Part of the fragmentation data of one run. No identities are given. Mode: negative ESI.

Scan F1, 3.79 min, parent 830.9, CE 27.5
moz = [775.4, 776.0, 781.8, 785.9, 786.5, 793.0, 797.3, 811.0, 815.4]
RelativeIntensity = [464, 453, 500, 895, 6533, 923, 10000, 829, 8862]

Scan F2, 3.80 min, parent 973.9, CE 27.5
moz = [714.6, 715.6, 728.3, 729.4, 741.2, 743.1, 749.9, 750.5, 769.6, 778.2, 779.1, 827.2, 836.3, 873.7, 874.4, 880.8, 895.9, 896.6, 909.2, 955.8, 964.7]
RelativeIntensity = [3420, 523, 1111, 494, 648, 2141, 6733, 6030, 1375, 10000, 8052, 1193, 1400, 2369, 639, 431, 486, 490, 718, 1315, 1151]

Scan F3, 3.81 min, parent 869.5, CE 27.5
moz = [738.5, 739.4]
RelativeIntensity = [10000, 3887]

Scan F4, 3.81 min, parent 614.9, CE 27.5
moz = [423.6, 570.5, 577.0, 581.6, 595.0, 598.7, 599.5, 601.1, 603.9]
RelativeIntensity = [826, 1082, 1023, 10000, 406, 452, 4387, 507, 774]

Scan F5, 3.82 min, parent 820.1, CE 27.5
moz = [472.4, 487.4, 702.0, 702.8, 724.0, 732.9, 760.8, 765.6, 769.4, 770.2, 775.7, 776.6, 793.5, 798.0, 799.5, 801.8, 802.5, 804.5, 807.7, 808.4]
RelativeIntensity = [490, 1234, 1523, 1024, 610, 681, 468, 413, 837, 1025, 10000, 805, 482, 665, 477, 1311, 1237, 463, 2148, 2927]

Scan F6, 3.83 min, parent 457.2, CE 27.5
moz = [311.2, 313.2, 343.1, 344.5, 345.2, 346.2, 375.1, 376.3, 377.2, 378.3]
RelativeIntensity = [584, 1638, 2445, 780, 9331, 2188, 5752, 1879, 10000, 2135]

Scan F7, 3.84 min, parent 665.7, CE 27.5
moz = [487.4, 628.2, 632.5, 652.1]
RelativeIntensity = [623, 623, 10000, 643]

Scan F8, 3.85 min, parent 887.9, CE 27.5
moz = [487.4, 496.6, 715.3, 790.6, 795.5, 800.7, 825.7, 826.7, 833.5, 837.2, 838.0, 843.2, 843.9, 854.8, 861.0, 865.3, 866.4, 869.8, 870.6, 871.6, 872.3, 875.6]
RelativeIntensity = [2690, 1053, 634, 550, 1004, 1869, 4558, 1212, 1425, 1014, 964, 10000, 7749, 1047, 555, 993, 793, 4846, 1162, 1738, 667, 5576]

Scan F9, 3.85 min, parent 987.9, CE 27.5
moz = [728.6, 729.4, 755.8, 756.6, 757.5, 764.2, 765.1, 783.3, 791.7, 792.6, 793.5, 841.3, 850.2, 876.3, 877.2, 887.7, 888.9, 910.2, 956.9, 969.3, 970.2, 978.7]
RelativeIntensity = [2017, 653, 565, 1677, 1143, 8184, 1873, 463, 1891, 10000, 1329, 798, 994, 5874, 1884, 2125, 465, 822, 977, 608, 724, 1014]

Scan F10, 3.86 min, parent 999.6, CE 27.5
moz = [499.3, 662.9, 681.2, 739.7, 768.3, 775.0, 775.7, 778.4, 792.6, 802.8, 803.5, 804.2, 841.0, 861.2, 886.9, 887.5, 888.5, 905.1, 969.4, 977.1, 978.2, 979.1]
RelativeIntensity = [670, 646, 552, 965, 1051, 1536, 2065, 613, 891, 1284, 1932, 1610, 493, 1143, 473, 1475, 447, 774, 1344, 447, 10000, 642]

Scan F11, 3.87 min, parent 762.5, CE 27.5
moz = [732.0, 734.9, 736.4, 737.0, 739.4, 740.1, 742.5, 744.1, 745.9, 746.6, 747.2, 750.5, 751.5, 752.8]
RelativeIntensity = [920, 894, 833, 742, 4968, 1504, 2260, 8657, 719, 2957, 10000, 2272, 3674, 683]

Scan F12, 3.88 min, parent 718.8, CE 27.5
moz = [233.2, 270.8, 521.1, 522.7, 545.1, 556.5, 584.7, 588.2, 589.2, 590.2, 598.9, 608.8, 633.3, 655.9, 657.2, 673.1, 674.8, 675.6, 689.4, 698.0, 699.5, 704.1]
RelativeIntensity = [1943, 1350, 1985, 2216, 6143, 1464, 2573, 2249, 1772, 2744, 2585, 3159, 2039, 1600, 10000, 1550, 4985, 4580, 1644, 1514, 2952, 4197]

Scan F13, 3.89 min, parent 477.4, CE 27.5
moz = [391.3, 392.3, 415.3, 416.4, 459.2, 460.3]
RelativeIntensity = [10000, 2068, 6733, 2140, 4377, 1254]

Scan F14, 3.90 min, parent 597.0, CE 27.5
moz = [423.5, 556.3, 563.5, 573.8, 577.0, 578.3, 580.8, 581.4, 584.8, 585.8]
RelativeIntensity = [977, 458, 1271, 1024, 479, 2529, 859, 1276, 2332, 10000]

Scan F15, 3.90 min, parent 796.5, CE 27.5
moz = [717.1, 727.1, 741.9, 751.5, 755.3, 756.1, 757.0, 759.7, 765.3, 766.1, 770.1, 771.0, 771.9, 774.1, 775.0, 775.8, 780.0, 781.0, 781.6, 783.8, 786.0, 787.0]
RelativeIntensity = [1385, 2239, 903, 995, 3933, 6284, 1221, 3337, 4265, 2041, 1792, 1512, 2317, 1682, 2744, 3901, 6250, 4077, 3896, 1926, 10000, 898]

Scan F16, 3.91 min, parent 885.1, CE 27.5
moz = [693.7, 708.6, 763.0, 766.4, 767.4, 774.2, 775.2, 775.9, 796.2, 797.1, 820.8, 825.3, 829.8, 830.4, 839.1, 846.9, 847.7, 851.6, 852.7, 867.5, 868.5, 871.8]
RelativeIntensity = [429, 1246, 422, 506, 407, 5303, 515, 642, 2026, 753, 496, 6753, 4612, 493, 717, 2261, 455, 10000, 961, 620, 662, 411]

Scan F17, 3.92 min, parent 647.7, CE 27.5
moz = [599.1, 599.9, 606.8, 607.9, 609.7, 614.0, 614.6, 615.4, 618.2, 628.2, 630.8, 631.5, 632.3, 633.7, 634.7, 635.6]
RelativeIntensity = [775, 432, 2249, 436, 1136, 2183, 2986, 1141, 651, 2465, 1320, 2983, 805, 495, 959, 10000]

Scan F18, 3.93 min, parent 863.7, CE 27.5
moz = [764.3, 774.2, 780.3, 789.9, 799.4, 803.3, 809.5, 819.5, 836.3, 837.8, 841.8, 842.8, 843.8, 844.5, 847.9, 848.8, 851.5, 853.6]
RelativeIntensity = [634, 620, 528, 456, 652, 652, 1307, 680, 404, 3894, 4441, 805, 3103, 451, 10000, 703, 461, 4358]

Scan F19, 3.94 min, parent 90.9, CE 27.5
moz = [59.0, 70.9, 88.9, 90.9]
RelativeIntensity = [404, 637, 403, 10000]

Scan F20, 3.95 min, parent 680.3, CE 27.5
moz = [661.7, 669.2]
RelativeIntensity = [969, 10000]

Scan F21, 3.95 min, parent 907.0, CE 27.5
moz = [349.1, 783.9, 789.8, 866.3, 870.7, 876.3, 877.1, 880.6, 882.3, 883.1, 884.0, 885.3, 886.2, 887.2, 888.0, 890.5, 891.3, 892.4, 893.1, 895.0, 896.4, 897.3]
RelativeIntensity = [595, 605, 613, 990, 983, 1525, 1676, 913, 2485, 3062, 624, 1378, 848, 2211, 1445, 1742, 10000, 5337, 1559, 1317, 1183, 6807]

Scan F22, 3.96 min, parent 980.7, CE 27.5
moz = [721.6, 722.5, 742.2, 743.3, 748.3, 750.2, 756.8, 757.6, 776.6, 784.6, 785.4, 786.1, 834.3, 842.9, 843.6, 852.3, 880.6, 881.4, 887.8, 903.2, 962.8, 971.7]
RelativeIntensity = [3752, 839, 1627, 594, 1082, 2932, 7822, 6963, 962, 2373, 10000, 5347, 1539, 886, 1487, 507, 3037, 1107, 566, 983, 1724, 1072]

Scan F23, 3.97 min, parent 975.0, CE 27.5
moz = [349.3, 832.6, 875.1, 909.8, 916.9, 918.7, 927.7, 933.8, 947.2, 948.6, 949.2, 952.7, 953.7, 954.7, 955.4, 956.4, 957.6, 958.7, 959.5, 962.9, 964.8, 965.5]
RelativeIntensity = [814, 522, 454, 446, 584, 635, 423, 642, 626, 481, 651, 2937, 1833, 3848, 1863, 869, 551, 9473, 10000, 2062, 8955, 693]

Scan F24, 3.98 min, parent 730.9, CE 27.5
moz = [459.3, 461.4, 542.7, 599.2, 617.3, 627.5, 640.2, 668.5, 670.8, 671.4, 675.7, 676.5, 685.2, 686.4, 690.0, 697.4, 703.0, 706.5, 712.1, 712.7, 718.6, 720.7]
RelativeIntensity = [1096, 963, 2446, 1091, 1074, 1504, 1605, 6748, 3826, 9302, 10000, 2026, 1335, 1235, 1704, 989, 1377, 1549, 2810, 4966, 3276, 1725]

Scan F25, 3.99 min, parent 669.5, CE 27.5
moz = [354.4, 482.3, 483.3, 625.4, 651.3, 652.4, 657.2]
RelativeIntensity = [403, 10000, 2474, 577, 3699, 1030, 594]

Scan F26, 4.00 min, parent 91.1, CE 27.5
moz = [59.0, 71.0, 74.9, 89.0, 90.9]
RelativeIntensity = [434, 815, 65, 482, 10000]

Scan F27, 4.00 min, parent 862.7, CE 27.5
moz = [472.3, 487.2, 488.1, 496.3, 766.3, 767.0, 770.4, 788.0, 789.0, 803.5, 808.3, 812.5, 818.3, 818.9, 836.0, 839.5, 840.7, 844.7, 845.7, 846.6, 850.6, 851.4]
RelativeIntensity = [935, 3022, 919, 1008, 4297, 823, 839, 1938, 1210, 862, 818, 3843, 10000, 9253, 905, 1180, 2683, 5161, 1213, 1412, 5303, 1111]

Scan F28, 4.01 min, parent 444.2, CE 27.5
moz = [127.9, 146.0, 147.1, 162.2, 181.0, 194.1, 225.1, 303.3, 314.1, 315.2, 316.3, 356.2, 357.5, 369.1, 382.4, 383.5, 399.3, 400.3, 401.3, 425.1, 426.3, 427.2]
RelativeIntensity = [1820, 1124, 726, 623, 1473, 772, 2031, 514, 3950, 3677, 783, 709, 1026, 487, 1692, 524, 1126, 10000, 2092, 1833, 7534, 2993]

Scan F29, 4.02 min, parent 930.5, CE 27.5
moz = [429.8, 472.3, 487.2, 488.0, 496.4, 779.1, 843.5, 876.8, 880.1, 880.8, 884.8, 886.3, 887.5, 889.8, 890.7, 892.0, 899.1, 908.4, 912.4, 913.0, 914.1, 918.5]
RelativeIntensity = [471, 762, 1715, 803, 867, 783, 1218, 721, 1744, 845, 451, 10000, 479, 5928, 1048, 732, 508, 1627, 3738, 1984, 745, 3467]

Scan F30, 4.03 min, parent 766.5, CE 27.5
moz = [687.6, 697.4, 698.3, 707.0, 719.8, 725.8, 726.6, 732.0, 735.4, 736.1, 739.7, 740.4, 741.6, 742.4, 744.6, 745.5, 746.4, 750.4, 751.7, 752.5, 756.2, 756.9]
RelativeIntensity = [2422, 1945, 804, 914, 665, 6172, 617, 945, 4050, 2864, 1064, 746, 5171, 3030, 1749, 4561, 3901, 3357, 10000, 505, 7075, 2252]

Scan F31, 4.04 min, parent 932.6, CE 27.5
moz = [472.2, 487.2, 487.9, 497.2, 838.1, 844.0, 876.4, 886.0, 886.6, 887.4, 889.7, 890.3, 891.0, 908.8, 909.6, 912.8, 913.6, 915.2, 918.7, 919.4]
RelativeIntensity = [494, 1034, 933, 578, 619, 439, 1247, 580, 10000, 1593, 1121, 2527, 939, 563, 676, 3804, 1032, 875, 6450, 5288]

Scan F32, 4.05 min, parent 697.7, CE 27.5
moz = [487.4, 659.8, 664.4, 665.0, 680.7, 683.9]
RelativeIntensity = [450, 1189, 10000, 4458, 1078, 1104]

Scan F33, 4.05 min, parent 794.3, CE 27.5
moz = [762.9, 763.8, 767.6, 768.9, 771.6, 772.6, 774.6, 776.0, 776.8, 777.7, 778.9, 779.6, 782.4, 783.4]
RelativeIntensity = [571, 458, 463, 652, 6646, 960, 4241, 5674, 593, 687, 10000, 4172, 2620, 2128]

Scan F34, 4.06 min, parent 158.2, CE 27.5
moz = [158.2]
RelativeIntensity = [10000]

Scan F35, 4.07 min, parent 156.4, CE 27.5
moz = [111.0, 156.2]
RelativeIntensity = [190, 10000]

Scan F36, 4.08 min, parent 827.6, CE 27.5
moz = [468.0, 473.8, 483.6, 484.3, 493.7, 503.9, 612.0, 741.1, 742.0, 747.1, 747.8, 755.8, 756.5, 757.5, 767.7, 779.5, 798.0, 811.4, 812.3, 813.2, 815.5, 817.7]
RelativeIntensity = [786, 813, 429, 956, 674, 517, 563, 1851, 453, 791, 440, 10000, 8755, 1149, 484, 2725, 532, 676, 425, 749, 3972, 421]

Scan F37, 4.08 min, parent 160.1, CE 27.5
moz = [159.2, 160.2]
RelativeIntensity = [10000, 1427]

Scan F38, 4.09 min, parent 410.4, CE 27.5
moz = [128.0, 281.2, 282.1, 366.2, 392.1, 393.1]
RelativeIntensity = [1785, 8003, 1819, 966, 10000, 1924]

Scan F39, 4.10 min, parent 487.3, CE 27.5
moz = [167.0, 261.1, 265.1, 299.2, 323.2, 324.3, 331.5, 369.1, 372.9, 385.6, 408.2, 425.2, 426.7, 442.8, 456.7, 468.4, 469.2, 470.2]
RelativeIntensity = [987, 682, 455, 617, 716, 1075, 1140, 1022, 711, 450, 818, 618, 486, 768, 621, 1123, 10000, 2795]

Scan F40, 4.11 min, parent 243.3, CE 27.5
moz = [78.9]
RelativeIntensity = [10000]

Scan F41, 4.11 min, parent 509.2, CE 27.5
moz = [389.3, 390.3, 473.2, 491.2, 492.3]
RelativeIntensity = [3582, 834, 1009, 10000, 2732]

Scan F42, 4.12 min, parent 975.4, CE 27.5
moz = [487.3, 567.2]
RelativeIntensity = [10000, 3882]

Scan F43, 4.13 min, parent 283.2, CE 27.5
moz = [221.1, 222.2, 265.1, 266.2]
RelativeIntensity = [10000, 1201, 6235, 970]

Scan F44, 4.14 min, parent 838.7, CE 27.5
moz = [305.3, 509.2, 727.0, 759.6, 769.6, 779.6, 798.0, 802.1, 808.1, 808.9, 812.4, 813.7, 814.4, 816.8, 817.8, 818.6, 819.3, 822.7, 823.9, 824.9, 826.4, 828.7]
RelativeIntensity = [1059, 2573, 1012, 1781, 1622, 1108, 4526, 3650, 9814, 3372, 5215, 2878, 6929, 1632, 3738, 4272, 2396, 8164, 10000, 1787, 1960, 8320]

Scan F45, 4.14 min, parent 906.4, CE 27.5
moz = [509.3, 768.5, 782.6, 783.2, 789.4, 797.7, 798.7, 842.5, 846.0, 852.3, 861.9, 863.2, 880.3, 881.0, 884.3, 885.0, 886.5, 887.3, 890.5, 891.2, 896.2, 897.1]
RelativeIntensity = [900, 638, 1041, 844, 668, 1431, 819, 638, 532, 1266, 652, 517, 1010, 1342, 2195, 1030, 2133, 1649, 10000, 3630, 2900, 833]

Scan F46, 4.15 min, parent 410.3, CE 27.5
moz = [128.0, 281.2, 282.1, 366.2, 392.2, 393.3]
RelativeIntensity = [2087, 9761, 1160, 1477, 10000, 1559]

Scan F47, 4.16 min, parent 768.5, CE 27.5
moz = [346.9, 374.4, 467.3, 640.2, 683.5, 684.8, 685.5, 704.1, 705.6, 725.5, 737.3, 739.3, 746.1, 746.9, 748.4, 749.5, 750.4, 751.3, 752.2, 752.9, 757.1, 758.0]
RelativeIntensity = [1379, 762, 832, 1182, 1302, 1697, 2478, 748, 781, 1663, 1302, 997, 1876, 1750, 1313, 10000, 2979, 2467, 5869, 3301, 2654, 3203]

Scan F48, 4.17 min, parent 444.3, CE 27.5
moz = [128.0, 146.0, 271.2, 314.2, 315.2, 316.3, 354.3, 400.2, 401.4, 426.2, 427.3]
RelativeIntensity = [3169, 3452, 1978, 1344, 5488, 986, 721, 5493, 1184, 10000, 1660]

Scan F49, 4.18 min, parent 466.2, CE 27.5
moz = [150.0, 168.0, 169.2, 299.1, 300.1, 361.3, 379.1, 404.3, 421.1, 422.2, 423.2, 430.2, 447.6, 448.3, 449.3]
RelativeIntensity = [418, 10000, 452, 5083, 1320, 490, 508, 523, 605, 4507, 1205, 694, 1614, 8740, 2576]

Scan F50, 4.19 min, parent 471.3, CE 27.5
moz = [339.2, 352.3, 353.4, 356.3, 357.4, 378.4, 396.2, 397.4, 409.3, 410.5, 414.3, 426.5, 427.4, 428.5, 453.4, 454.4]
RelativeIntensity = [1920, 5337, 1020, 3083, 1204, 405, 10000, 2090, 5215, 969, 518, 407, 4526, 1648, 4363, 1582]

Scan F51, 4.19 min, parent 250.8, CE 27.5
moz = [79.0, 96.9, 121.0, 125.2, 138.8, 171.2, 179.1, 186.9, 194.1, 205.1, 206.0, 206.8, 208.2, 210.0, 218.0, 220.2, 222.3, 223.1, 233.2, 235.2]
RelativeIntensity = [1118, 8159, 994, 1095, 682, 624, 2520, 1010, 422, 699, 2273, 10000, 461, 575, 1746, 764, 514, 1818, 2827, 2203]

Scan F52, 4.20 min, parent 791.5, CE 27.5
moz = [766.8, 770.6, 776.4, 777.3]
RelativeIntensity = [10000, 731, 2656, 1567]

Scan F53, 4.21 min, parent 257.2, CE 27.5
moz = [99.0, 127.0, 129.1, 177.2, 189.1, 195.1, 211.1, 212.1, 213.1, 214.1, 227.0, 239.2, 240.1]
RelativeIntensity = [1107, 2178, 4285, 1123, 547, 2800, 2568, 1150, 1326, 411, 406, 10000, 1260]

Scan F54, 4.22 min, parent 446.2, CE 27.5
moz = [128.0, 146.1, 273.3, 274.3, 316.5, 317.3, 318.3, 384.4, 401.3, 402.3, 403.3, 427.6, 428.2, 429.2]
RelativeIntensity = [2561, 809, 2151, 544, 514, 1379, 408, 469, 482, 4604, 1266, 787, 10000, 2373]

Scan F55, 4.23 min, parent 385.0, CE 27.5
moz = [305.0, 306.1]
RelativeIntensity = [10000, 2137]

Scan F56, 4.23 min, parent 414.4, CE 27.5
moz = [277.2, 321.2, 339.3, 340.4, 352.3, 353.4, 357.2, 370.3, 371.4, 396.3, 397.3]
RelativeIntensity = [1193, 1653, 7690, 1486, 5820, 1340, 1031, 3938, 1068, 10000, 3000]

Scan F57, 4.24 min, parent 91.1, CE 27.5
moz = [59.0, 71.0, 89.0, 90.9]
RelativeIntensity = [678, 626, 271, 10000]

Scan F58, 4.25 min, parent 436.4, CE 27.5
moz = [361.3, 374.4, 390.3, 391.4, 392.3, 393.2, 394.9, 417.6, 418.2, 419.3]
RelativeIntensity = [733, 591, 3662, 3394, 10000, 2686, 454, 408, 2812, 1281]

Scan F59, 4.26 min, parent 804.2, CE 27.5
moz = [724.8, 725.6, 735.0, 745.0, 759.4, 763.4, 764.3, 767.4, 769.0, 773.3, 774.0, 777.2, 779.4, 780.3, 782.1, 783.4, 784.3, 785.0, 788.1, 789.2, 789.8, 794.0]
RelativeIntensity = [674, 724, 1271, 675, 596, 5625, 567, 1365, 513, 4973, 2598, 1307, 7407, 2539, 412, 5283, 2551, 793, 3740, 10000, 5176, 5122]

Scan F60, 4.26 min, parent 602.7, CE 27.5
moz = [591.8]
RelativeIntensity = [10000]

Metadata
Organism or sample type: Rattus norvegicus
Instrument: Thermo Q Exactive Orbitrap
Preparation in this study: Brain hemisphere flash frozen in liquid nitrogen; reversed phase ACE Excel 2 C18-PFP column (100 x 2.1 mm, 2 um); Thermo Q Exactive Orbitrap, positive and negative modes.
Material: brain tissue
Method: negative mode, reversed phase C18-PFP
This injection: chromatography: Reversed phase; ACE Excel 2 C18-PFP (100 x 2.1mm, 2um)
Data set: Cocaine administration and withdrawal
